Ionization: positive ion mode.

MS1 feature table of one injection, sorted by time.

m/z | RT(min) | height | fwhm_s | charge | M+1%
494.317 | 0.63 | 1.0e4 | 9 | - | -
455.408 | 0.63 | 9.6e3 | 5 | - | -
476.679 | 0.63 | 9.3e3 | 9 | - | -
450.872 | 0.63 | 8.7e3 | 9 | - | -
483.291 | 0.63 | 8.2e3 | 9 | - | -
452.870 | 0.63 | 7.9e3 | 7 | - | -
466.954 | 0.63 | 7.0e3 | 6 | - | -
476.904 | 0.63 | 6.9e3 | 7 | - | -
463.355 | 0.64 | 1.0e5 | 9 | - | -
452.225 | 0.64 | 7.0e4 | 9 | 1 | 28
458.472 | 0.64 | 6.1e4 | 9 | - | -
470.309 | 0.64 | 6.0e4 | 9 | - | -
490.323 | 0.64 | 3.9e4 | 9 | - | -
499.449 | 0.64 | 3.6e4 | 9 | - | -
476.407 | 0.64 | 3.3e4 | 9 | - | -
497.299 | 0.64 | 2.6e4 | 9 | 1 | 35
482.405 | 0.64 | 2.5e4 | 9 | - | -
471.420 | 0.64 | 2.4e4 | 9 | - | -
475.873 | 0.64 | 2.1e4 | 9 | - | -
485.432 | 0.64 | 1.9e4 | 9 | 1 | 39
452.299 | 0.64 | 1.8e4 | 9 | - | -
485.287 | 0.64 | 1.8e4 | 9 | - | -
477.304 | 0.64 | 1.8e4 | 9 | - | -
466.395 | 0.64 | 1.6e4 | 9 | - | -
457.072 | 0.64 | 1.6e4 | 9 | 3 | 113
456.259 | 0.64 | 1.5e4 | 9 | - | -
484.185 | 0.64 | 1.5e4 | 9 | - | -
460.705 | 0.64 | 1.3e4 | 9 | - | -
455.370 | 0.64 | 1.2e4 | 9 | - | -
494.882 | 0.64 | 1.0e4 | 9 | - | -
481.495 | 0.64 | 9.8e3 | 9 | - | -
456.370 | 0.64 | 9.8e3 | 9 | - | -
486.503 | 0.64 | 9.6e3 | 9 | - | -
477.248 | 0.64 | 8.3e3 | 7 | - | -
458.232 | 0.64 | 8.2e3 | 7 | - | -
481.962 | 0.64 | 8.2e3 | 5 | - | -
457.021 | 0.64 | 8.0e3 | 9 | - | -
469.184 | 0.64 | 7.6e3 | 5 | - | -
485.914 | 0.64 | 7.3e3 | 9 | - | -
492.550 | 0.64 | 6.9e3 | 9 | - | -
480.867 | 0.65 | 1.1e5 | 9 | - | -
455.187 | 0.65 | 5.2e4 | 9 | 1 | 22
474.436 | 0.65 | 5.0e4 | 9 | - | -
450.360 | 0.65 | 4.4e4 | 9 | - | -
465.248 | 0.65 | 4.0e4 | 9 | - | -
489.864 | 0.65 | 3.7e4 | 9 | - | -
491.408 | 0.65 | 3.7e4 | 9 | - | -
477.466 | 0.65 | 3.6e4 | 9 | - | -
455.163 | 0.65 | 3.1e4 | 9 | 1 | 44
494.428 | 0.65 | 3.0e4 | 9 | - | -
489.216 | 0.65 | 2.9e4 | 9 | 1 | 39
459.381 | 0.65 | 2.7e4 | 9 | - | -
455.297 | 0.65 | 2.5e4 | 9 | - | -
465.353 | 0.65 | 2.5e4 | 9 | - | -
463.249 | 0.65 | 2.3e4 | 9 | - | -
461.900 | 0.65 | 2.3e4 | 9 | - | -
478.902 | 0.65 | 2.1e4 | 9 | - | -
472.366 | 0.65 | 2.1e4 | 9 | - | -
470.687 | 0.65 | 2.0e4 | 9 | - | -
470.258 | 0.65 | 1.8e4 | 9 | - | -
482.493 | 0.65 | 1.6e4 | 9 | - | -
452.255 | 0.65 | 1.6e4 | 9 | - | -
490.887 | 0.65 | 1.5e4 | 9 | - | -
490.428 | 0.65 | 1.5e4 | 9 | - | -
489.339 | 0.65 | 1.4e4 | 9 | - | -
493.947 | 0.65 | 1.4e4 | 9 | - | -
454.429 | 0.65 | 1.4e4 | 9 | - | -
473.235 | 0.65 | 1.3e4 | 9 | - | -
471.272 | 0.65 | 1.3e4 | 9 | - | -
486.633 | 0.65 | 1.2e4 | 9 | - | -
477.174 | 0.65 | 1.1e4 | 9 | - | -
495.417 | 0.65 | 1.1e4 | 6 | - | -
477.335 | 0.65 | 1.1e4 | 9 | - | -
487.870 | 0.65 | 1.0e4 | 9 | - | -
461.304 | 0.65 | 9.8e3 | 6 | - | -
473.288 | 0.65 | 8.6e3 | 9 | - | -
457.422 | 0.65 | 8.3e3 | 9 | - | -
493.012 | 0.65 | 8.2e3 | 9 | - | -
482.754 | 0.65 | 8.0e3 | 9 | - | -
471.202 | 0.65 | 7.7e3 | 9 | - | -
488.655 | 0.66 | 8.7e4 | 9 | - | -
450.665 | 0.66 | 7.6e4 | 9 | - | -
482.368 | 0.66 | 7.5e4 | 9 | - | -
451.362 | 0.66 | 6.3e4 | 9 | 1 | 35
468.910 | 0.66 | 6.1e4 | 9 | 1 | 12
453.318 | 0.66 | 6.1e4 | 9 | - | -
452.395 | 0.66 | 5.3e4 | 9 | - | -
459.255 | 0.66 | 5.2e4 | 9 | - | -
468.209 | 0.66 | 4.7e4 | 9 | - | -
483.366 | 0.66 | 4.6e4 | 9 | - | -
464.642 | 0.66 | 3.6e4 | 9 | - | -
472.685 | 0.66 | 3.4e4 | 9 | - | -
461.434 | 0.66 | 3.2e4 | 9 | 2 | 74
452.195 | 0.66 | 3.2e4 | 9 | - | -
456.441 | 0.66 | 3.1e4 | 9 | 1 | 40
471.853 | 0.66 | 2.9e4 | 9 | - | -
451.303 | 0.66 | 2.3e4 | 9 | - | -
473.850 | 0.66 | 2.1e4 | 9 | - | -
491.482 | 0.66 | 2.1e4 | 9 | - | -
484.752 | 0.66 | 1.9e4 | 9 | - | -
